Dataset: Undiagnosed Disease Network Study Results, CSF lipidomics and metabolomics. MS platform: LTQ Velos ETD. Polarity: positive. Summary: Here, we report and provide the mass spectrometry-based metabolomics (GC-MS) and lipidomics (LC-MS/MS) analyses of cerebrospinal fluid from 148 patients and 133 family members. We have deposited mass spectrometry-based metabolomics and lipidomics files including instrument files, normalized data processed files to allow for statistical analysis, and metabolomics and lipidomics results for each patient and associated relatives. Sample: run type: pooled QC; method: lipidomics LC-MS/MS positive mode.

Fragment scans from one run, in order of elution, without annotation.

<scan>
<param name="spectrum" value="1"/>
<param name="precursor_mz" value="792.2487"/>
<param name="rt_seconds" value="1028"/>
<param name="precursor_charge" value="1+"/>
<masses>743.2812 505.1716 757.2416 742.4526 431.0411 503.2806 760.7809 504.1693 732.3931 783.8889</masses>
<heights>999 471 233 224 212 208 168 157 137 124</heights>
</scan>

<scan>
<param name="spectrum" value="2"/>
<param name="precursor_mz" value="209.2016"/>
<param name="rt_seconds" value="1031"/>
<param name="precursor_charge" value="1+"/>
<masses>191.1431 148.9969 167.1638 152.1806 139.0581 151.1957 192.0913 163.1364 121.1562 123.1261</masses>
<heights>999 689 317 200 185 100 92 75 65 40</heights>
</scan>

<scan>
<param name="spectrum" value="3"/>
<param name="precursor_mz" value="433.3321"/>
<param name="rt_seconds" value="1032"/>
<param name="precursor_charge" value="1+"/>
<masses>275.1223 289.1052 141.1327 127.1259 293.0925 307.1772 149.0305 415.2155 416.2252 320.9850</masses>
<heights>999 959 694 665 263 239 219 179 178 87</heights>
</scan>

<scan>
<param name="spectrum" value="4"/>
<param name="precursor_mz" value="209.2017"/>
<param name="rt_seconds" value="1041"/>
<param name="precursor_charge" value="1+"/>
<masses>191.1394 149.0594 209.2011 167.0453 139.1006 192.1919 153.0813 151.1497 173.2146 113.1322</masses>
<heights>999 593 367 359 221 85 76 66 35 25</heights>
</scan>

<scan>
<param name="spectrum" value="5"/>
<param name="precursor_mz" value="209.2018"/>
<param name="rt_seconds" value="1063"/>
<masses>191.1144 149.0082 182.2088 167.0762 139.1308 152.1592 153.1658 163.1602 181.1628 151.1121</masses>
<heights>999 751 507 496 294 196 115 65 61 55</heights>
</scan>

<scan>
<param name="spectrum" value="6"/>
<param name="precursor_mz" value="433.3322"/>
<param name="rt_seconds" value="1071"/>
<masses>289.0805 275.1611 141.0953 127.1353 85.0946 293.1242 416.1966 415.2091 149.0614 307.2347</masses>
<heights>999 978 843 729 336 299 204 196 189 176</heights>
</scan>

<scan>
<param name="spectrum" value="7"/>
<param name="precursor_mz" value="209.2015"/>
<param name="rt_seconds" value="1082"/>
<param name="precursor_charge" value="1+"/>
<masses>191.0434 149.0511 182.1897 167.0440 139.1175 153.0733 163.1535 192.2026 151.1341 181.1693</masses>
<heights>999 752 476 474 281 119 103 93 87 58</heights>
</scan>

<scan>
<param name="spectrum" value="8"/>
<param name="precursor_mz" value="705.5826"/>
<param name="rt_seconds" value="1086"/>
<masses>184.0738 185.0773 186.0781</masses>
<heights>999 258 101</heights>
</scan>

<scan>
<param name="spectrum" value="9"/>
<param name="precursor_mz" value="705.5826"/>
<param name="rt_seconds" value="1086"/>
<masses>184.0482 185.0299 687.5943 186.0242 686.6228</masses>
<heights>999 279 114 87 58</heights>
</scan>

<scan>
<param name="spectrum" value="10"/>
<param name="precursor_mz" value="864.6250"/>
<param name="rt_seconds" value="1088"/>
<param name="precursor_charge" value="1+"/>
<masses>806.6139 846.6353 832.6465 779.4990 804.5830 847.6459 805.5187 725.5845 679.6691 826.5696</masses>
<heights>999 628 522 359 327 299 217 216 198 198</heights>
</scan>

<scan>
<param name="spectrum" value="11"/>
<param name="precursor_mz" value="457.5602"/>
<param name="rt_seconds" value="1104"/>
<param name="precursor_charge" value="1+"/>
<masses>120.9790</masses>
<heights>999</heights>
</scan>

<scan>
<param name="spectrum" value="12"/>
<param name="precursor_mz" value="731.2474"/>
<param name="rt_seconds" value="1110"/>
<masses>184.0740 237.0803 238.0807 185.0776 125.0002 311.0998</masses>
<heights>999 362 138 134 24 21</heights>
</scan>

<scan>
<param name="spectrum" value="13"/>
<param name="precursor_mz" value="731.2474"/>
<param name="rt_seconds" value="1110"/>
<masses>682.2455 184.0486 681.5555 237.0335 185.0895 238.0785 712.6381</masses>
<heights>999 237 136 84 39 39 31</heights>
</scan>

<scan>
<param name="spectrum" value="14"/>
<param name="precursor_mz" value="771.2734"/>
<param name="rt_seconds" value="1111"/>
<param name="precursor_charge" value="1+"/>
<masses>184.0741 162.9562 711.4346 712.4389 549.4914 265.2662 513.5148 494.4364 227.8745</masses>
<heights>999 701 270 109 64 38 34 33 32</heights>
</scan>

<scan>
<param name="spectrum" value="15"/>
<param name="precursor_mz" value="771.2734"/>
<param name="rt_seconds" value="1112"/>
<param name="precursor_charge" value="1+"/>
<masses>711.5193 712.4987 587.5391 184.1243</masses>
<heights>999 610 40 33</heights>
</scan>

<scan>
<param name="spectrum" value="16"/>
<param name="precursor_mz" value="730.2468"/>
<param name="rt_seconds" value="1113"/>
<masses>681.1750 184.0752 237.0652 711.6447</masses>
<heights>999 294 101 27</heights>
</scan>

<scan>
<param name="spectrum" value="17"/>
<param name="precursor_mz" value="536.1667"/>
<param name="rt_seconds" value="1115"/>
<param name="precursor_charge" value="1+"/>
<masses>281.0523 299.0628 415.0385 149.0455 147.0663 341.0190 344.9777 221.0852 326.9671 223.0647</masses>
<heights>999 572 472 446 167 158 142 134 130 96</heights>
</scan>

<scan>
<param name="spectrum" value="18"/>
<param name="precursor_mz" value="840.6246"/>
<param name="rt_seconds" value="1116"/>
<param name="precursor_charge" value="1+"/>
<masses>655.6102 782.7341 755.6050 781.5223 526.4285 808.6420 780.7080 804.5934 478.3440 822.8264</masses>
<heights>999 681 631 163 147 138 127 103 88 56</heights>
</scan>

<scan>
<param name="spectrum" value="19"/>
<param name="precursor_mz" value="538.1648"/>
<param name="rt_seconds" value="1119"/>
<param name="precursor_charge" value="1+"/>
<masses>283.0494 281.0522 417.0358 149.0454 301.0600 299.0628 282.0525 147.0662 300.0634 343.0167</masses>
<heights>999 922 811 722 609 515 373 276 240 224</heights>
</scan>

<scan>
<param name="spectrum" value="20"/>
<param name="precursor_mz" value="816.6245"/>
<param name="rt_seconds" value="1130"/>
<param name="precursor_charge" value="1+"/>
<masses>758.7292 799.6738 502.3837 675.6600 780.7473 781.6079 631.7178 798.8269 757.6541 478.4166</masses>
<heights>999 313 236 173 92 71 70 58 51 48</heights>
</scan>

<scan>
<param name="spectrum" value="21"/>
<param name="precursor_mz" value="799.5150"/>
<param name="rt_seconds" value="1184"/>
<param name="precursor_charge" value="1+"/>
<masses>219.1750 363.1802 234.1622 307.1173 525.2849 184.0740 219.1381 581.3466 469.2222 206.1671</masses>
<heights>999 986 472 300 163 110 100 55 53 39</heights>
</scan>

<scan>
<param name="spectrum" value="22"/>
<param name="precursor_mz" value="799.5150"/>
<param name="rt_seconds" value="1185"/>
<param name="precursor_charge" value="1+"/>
<masses>743.5123 581.3685 525.3319 363.1999 687.4421 307.0850 469.2639 631.4978 219.2298</masses>
<heights>999 638 153 152 143 45 24 22 20</heights>
</scan>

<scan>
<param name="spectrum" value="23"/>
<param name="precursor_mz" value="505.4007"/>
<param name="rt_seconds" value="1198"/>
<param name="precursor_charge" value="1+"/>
<masses>496.9888 487.2814 488.2432 445.0212 421.0212 469.4288 447.2191 417.3377 424.7787 475.8335</masses>
<heights>999 418 123 117 111 90 87 85 57 56</heights>
</scan>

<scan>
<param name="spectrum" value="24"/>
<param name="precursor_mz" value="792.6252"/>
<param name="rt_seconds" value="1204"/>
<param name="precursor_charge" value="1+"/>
<masses>184.0738 104.1072 478.3295 262.2537 774.5874 651.5298 479.3339 124.9993</masses>
<heights>999 308 131 122 72 36 28 28</heights>
</scan>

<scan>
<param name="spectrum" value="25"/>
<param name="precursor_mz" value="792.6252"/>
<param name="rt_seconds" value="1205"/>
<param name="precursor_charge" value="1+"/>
<masses>774.6804 651.5981 734.6281 478.4440 184.0485 612.7289 664.0679 733.6417 757.7499 756.6550</masses>
<heights>999 639 464 287 188 145 119 105 77 67</heights>
</scan>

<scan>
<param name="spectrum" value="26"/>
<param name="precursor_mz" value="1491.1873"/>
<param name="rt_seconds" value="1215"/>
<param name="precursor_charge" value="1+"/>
<masses>943.7111 760.6567 731.6868 774.6841 745.7175 944.6033</masses>
<heights>999 715 521 74 36 28</heights>
</scan>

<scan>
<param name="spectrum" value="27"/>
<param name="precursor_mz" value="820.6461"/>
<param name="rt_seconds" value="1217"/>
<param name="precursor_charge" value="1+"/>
<masses>782.6294 762.6277 184.0711 783.6038 761.5690 803.6732 504.4151 802.8465 749.5996</masses>
<heights>999 514 238 213 151 52 28 22 21</heights>
</scan>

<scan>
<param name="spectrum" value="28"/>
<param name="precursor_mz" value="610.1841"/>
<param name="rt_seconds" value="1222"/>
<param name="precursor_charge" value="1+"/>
<masses>355.0709 221.0850 281.0521 285.0106 400.9858 149.0453 266.9998 299.0626 415.0381 239.0958</masses>
<heights>999 319 215 196 157 135 127 122 100 79</heights>
</scan>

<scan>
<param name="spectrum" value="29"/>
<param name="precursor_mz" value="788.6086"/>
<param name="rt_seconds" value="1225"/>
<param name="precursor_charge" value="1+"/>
<masses>184.0479 185.0595 186.0598</masses>
<heights>999 253 86</heights>
</scan>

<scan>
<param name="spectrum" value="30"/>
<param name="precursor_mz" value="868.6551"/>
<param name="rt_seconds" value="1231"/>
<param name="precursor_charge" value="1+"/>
<masses>526.3323 146.9816 504.3468 603.5347 506.3670 625.5120 749.5038 600.5101 724.4938 645.5309</masses>
<heights>999 820 694 513 497 401 388 371 325 308</heights>
</scan>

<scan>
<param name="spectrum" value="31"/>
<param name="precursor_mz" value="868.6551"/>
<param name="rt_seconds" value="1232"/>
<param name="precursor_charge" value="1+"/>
<masses>810.7006 808.7002 783.7765 809.6123 526.3691 832.8394 504.4699 833.8115 851.6205 685.6727</masses>
<heights>999 295 216 117 106 54 47 36 29 29</heights>
</scan>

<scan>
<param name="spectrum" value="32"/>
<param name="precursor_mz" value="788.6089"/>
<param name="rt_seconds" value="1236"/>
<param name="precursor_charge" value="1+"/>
<masses>184.0479 185.0383 788.6144 186.1108 771.5773 729.6897</masses>
<heights>999 221 161 87 55 27</heights>
</scan>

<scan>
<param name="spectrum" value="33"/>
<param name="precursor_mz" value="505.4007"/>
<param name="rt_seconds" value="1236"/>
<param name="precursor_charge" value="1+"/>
<masses>505.3976 497.0314 447.4247 487.4251 488.4338 449.4510 424.8658 475.2093 446.3106 445.3262</masses>
<heights>999 795 413 297 179 126 93 88 73 65</heights>
</scan>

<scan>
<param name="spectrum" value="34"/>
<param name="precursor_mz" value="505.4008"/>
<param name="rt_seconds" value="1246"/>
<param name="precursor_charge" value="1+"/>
<masses>496.8202 447.2752 487.4555 497.4977 488.3287 445.3651 469.5389 375.0957 449.3484 419.3698</masses>
<heights>999 835 688 369 330 164 81 78 71 65</heights>
</scan>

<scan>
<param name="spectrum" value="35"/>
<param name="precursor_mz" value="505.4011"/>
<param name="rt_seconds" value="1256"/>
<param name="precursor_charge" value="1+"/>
<masses>497.0554 487.2961 488.2833 447.3536 446.3167 445.3380 459.4603 431.2277 473.2897 449.3414</masses>
<heights>999 381 207 190 173 165 83 76 72 66</heights>
</scan>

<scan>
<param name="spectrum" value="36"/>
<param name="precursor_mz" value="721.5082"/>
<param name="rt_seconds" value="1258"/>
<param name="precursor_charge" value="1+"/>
<masses>184.1546 703.5729 663.5285 531.3587 661.3951 678.2154 283.0578 464.5622 447.6675 619.5356</masses>
<heights>999 927 705 697 626 536 507 473 467 465</heights>
</scan>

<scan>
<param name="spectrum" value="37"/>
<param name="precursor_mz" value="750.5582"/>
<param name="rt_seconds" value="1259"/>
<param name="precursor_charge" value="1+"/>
<masses>184.0741 185.0777 186.0783 125.0005</masses>
<heights>999 257 106 32</heights>
</scan>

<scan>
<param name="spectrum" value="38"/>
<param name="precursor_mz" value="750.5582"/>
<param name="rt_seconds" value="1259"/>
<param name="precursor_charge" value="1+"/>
<masses>184.0629 184.9951 663.5153 626.4846 625.6530 186.0540 732.6541 691.6018</masses>
<heights>999 188 112 85 79 36 31 26</heights>
</scan>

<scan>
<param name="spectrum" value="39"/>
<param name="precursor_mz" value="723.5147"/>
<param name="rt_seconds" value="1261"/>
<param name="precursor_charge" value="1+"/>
<masses>664.4551 663.6312 706.5610 705.5904 599.6024 607.4460 665.5439 608.3771 662.7758 704.5559</masses>
<heights>999 619 294 250 205 81 74 66 65 32</heights>
</scan>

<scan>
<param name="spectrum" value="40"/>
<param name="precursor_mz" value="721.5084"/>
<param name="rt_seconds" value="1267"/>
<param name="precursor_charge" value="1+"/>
<masses>184.0621 663.4639 685.6365 479.4304 661.4950 184.8430 186.1781 703.8618 357.4128 639.1907</masses>
<heights>999 708 706 511 466 421 362 303 248 224</heights>
</scan>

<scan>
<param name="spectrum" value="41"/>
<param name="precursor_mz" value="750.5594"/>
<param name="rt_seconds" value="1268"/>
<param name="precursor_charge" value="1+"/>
<masses>184.0740 185.0777 551.3192 186.0778 551.9604</masses>
<heights>999 218 26 25 23</heights>
</scan>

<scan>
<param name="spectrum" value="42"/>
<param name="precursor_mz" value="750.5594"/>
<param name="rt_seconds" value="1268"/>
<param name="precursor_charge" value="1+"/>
<masses>184.0426 625.5634 707.6836 732.6444 185.0395 691.5989 609.6519 663.4686 626.4474 692.5909</masses>
<heights>999 455 243 214 209 205 192 160 115 114</heights>
</scan>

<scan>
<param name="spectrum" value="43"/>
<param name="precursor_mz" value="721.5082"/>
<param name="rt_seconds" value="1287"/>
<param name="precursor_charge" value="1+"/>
<masses>184.0387 703.5607 661.4600 185.0663 702.4029 704.7213 591.4185 647.3621 637.1595 607.2054</masses>
<heights>999 129 108 72 70 34 31 28 25 25</heights>
</scan>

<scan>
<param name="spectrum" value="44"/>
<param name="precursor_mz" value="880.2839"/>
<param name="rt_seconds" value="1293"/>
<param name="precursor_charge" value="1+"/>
<masses>237.0801 238.0807 239.0766 311.0992 163.0612 223.0645 207.0697 312.1003 313.0973</masses>
<heights>999 266 226 55 47 36 30 24 22</heights>
</scan>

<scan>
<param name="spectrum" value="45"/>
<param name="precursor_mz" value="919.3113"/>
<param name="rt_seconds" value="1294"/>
<masses>834.7520 818.7905 858.6893 859.6843 833.8311 900.7092 492.5027 769.7285 768.7809 860.6599</masses>
<heights>999 511 298 287 276 266 240 234 180 167</heights>
</scan>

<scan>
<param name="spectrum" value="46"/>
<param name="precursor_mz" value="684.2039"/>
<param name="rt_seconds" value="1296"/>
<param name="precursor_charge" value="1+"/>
<masses>341.0190 359.0299 355.0713 221.0852 149.0455 429.0902 225.0437 281.0523 285.0108 400.9861</masses>
<heights>999 599 537 420 269 260 247 184 164 154</heights>
</scan>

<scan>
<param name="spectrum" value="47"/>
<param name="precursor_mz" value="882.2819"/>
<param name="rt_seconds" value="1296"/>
<masses>237.0802 239.0768 238.0808 240.0778 163.0611 313.0970 311.0990 241.0727 312.1000</masses>
<heights>999 559 431 125 58 53 50 39 30</heights>
</scan>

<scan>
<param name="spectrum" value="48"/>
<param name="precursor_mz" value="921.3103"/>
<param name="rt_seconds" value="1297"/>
<masses>861.7323 860.6981 862.6516 835.9183 903.8304 492.4285 902.9027 904.6877 863.7300 820.7534</masses>
<heights>999 886 496 333 309 290 194 192 178 174</heights>
</scan>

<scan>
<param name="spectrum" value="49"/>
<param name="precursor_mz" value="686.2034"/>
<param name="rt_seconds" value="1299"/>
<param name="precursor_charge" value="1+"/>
<masses>343.0167 341.0189 361.0272 221.0852 357.0688 342.0194 359.0301 431.0880 355.0714 149.0455</masses>
<heights>999 952 646 626 625 587 562 521 491 481</heights>
</scan>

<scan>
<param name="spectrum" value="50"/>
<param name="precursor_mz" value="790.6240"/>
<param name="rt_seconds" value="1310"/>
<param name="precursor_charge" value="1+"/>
<masses>184.0409 185.0540 186.0490 747.5236</masses>
<heights>999 239 82 25</heights>
</scan>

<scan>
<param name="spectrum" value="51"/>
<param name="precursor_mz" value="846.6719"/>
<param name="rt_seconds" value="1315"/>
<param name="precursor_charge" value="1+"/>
<masses>788.6267 504.3901 506.4152 787.6833 810.5909 828.5757 811.8196 309.2892 829.5165 812.7246</masses>
<heights>999 319 200 193 137 108 78 65 63 61</heights>
</scan>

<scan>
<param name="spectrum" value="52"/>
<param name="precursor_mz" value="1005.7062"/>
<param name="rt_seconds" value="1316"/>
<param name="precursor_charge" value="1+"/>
<masses>932.5361 876.6627 820.4218 876.0151 311.2703 810.7912 255.1519 764.5163 219.2301 309.3434</masses>
<heights>999 841 591 272 167 162 144 133 103 85</heights>
</scan>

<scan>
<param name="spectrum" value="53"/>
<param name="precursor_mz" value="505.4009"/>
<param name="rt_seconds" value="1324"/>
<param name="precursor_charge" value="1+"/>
<masses>496.9429 487.3076 497.5740 407.3055 447.3819 488.3470 364.4021 425.5128 445.1083 446.1989</masses>
<heights>999 789 505 409 360 324 279 197 150 74</heights>
</scan>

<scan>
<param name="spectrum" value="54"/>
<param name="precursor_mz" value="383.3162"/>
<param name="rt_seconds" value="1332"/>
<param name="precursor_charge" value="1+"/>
<masses>383.3194 183.1538 127.0602 109.0677 95.0608 165.1622 123.0484 327.0520 155.1078 85.0839</masses>
<heights>999 336 242 143 91 28 24 17 14 10</heights>
</scan>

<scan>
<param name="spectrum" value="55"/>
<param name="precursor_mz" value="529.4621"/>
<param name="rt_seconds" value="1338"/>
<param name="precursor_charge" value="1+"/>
<masses>417.2987 487.4267 399.3181 219.1876 167.0388 149.0135 259.1583 473.3678 357.3421 205.1557</masses>
<heights>999 286 279 166 81 75 55 51 30 25</heights>
</scan>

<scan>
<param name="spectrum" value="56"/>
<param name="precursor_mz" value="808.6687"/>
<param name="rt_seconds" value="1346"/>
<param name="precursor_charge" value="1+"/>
<masses>184.0739 625.5748 749.5641 185.0777 146.9828 262.2520 186.0784 790.4677 637.1433 692.4961</masses>
<heights>999 877 294 222 167 95 93 92 56 51</heights>
</scan>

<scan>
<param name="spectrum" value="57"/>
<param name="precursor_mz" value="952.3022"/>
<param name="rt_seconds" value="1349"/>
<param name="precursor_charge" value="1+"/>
<masses>903.3316 237.1317 902.4072 681.2190 607.2067 311.1342</masses>
<heights>999 155 134 62 34 22</heights>
</scan>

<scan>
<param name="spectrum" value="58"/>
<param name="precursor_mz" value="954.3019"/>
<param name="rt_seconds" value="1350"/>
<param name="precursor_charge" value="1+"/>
<masses>237.0805 238.0811 239.0772 311.0994 223.0649 163.0613 207.0698 312.1003 313.0969</masses>
<heights>999 325 218 60 57 50 34 28 22</heights>
</scan>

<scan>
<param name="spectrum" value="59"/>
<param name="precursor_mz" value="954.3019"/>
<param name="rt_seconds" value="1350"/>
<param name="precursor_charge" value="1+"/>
<masses>905.2659 904.6119 237.0968 903.7609 683.1909 238.1009 239.0531</masses>
<heights>999 220 108 50 37 34 22</heights>
</scan>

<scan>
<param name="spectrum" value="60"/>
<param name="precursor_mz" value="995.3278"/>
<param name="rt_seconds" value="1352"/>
<masses>741.6144 977.7189 910.7809 935.4473 909.9507 976.9937 675.4685 742.4843 938.0336 967.7108</masses>
<heights>999 696 451 394 332 267 261 245 231 195</heights>
</scan>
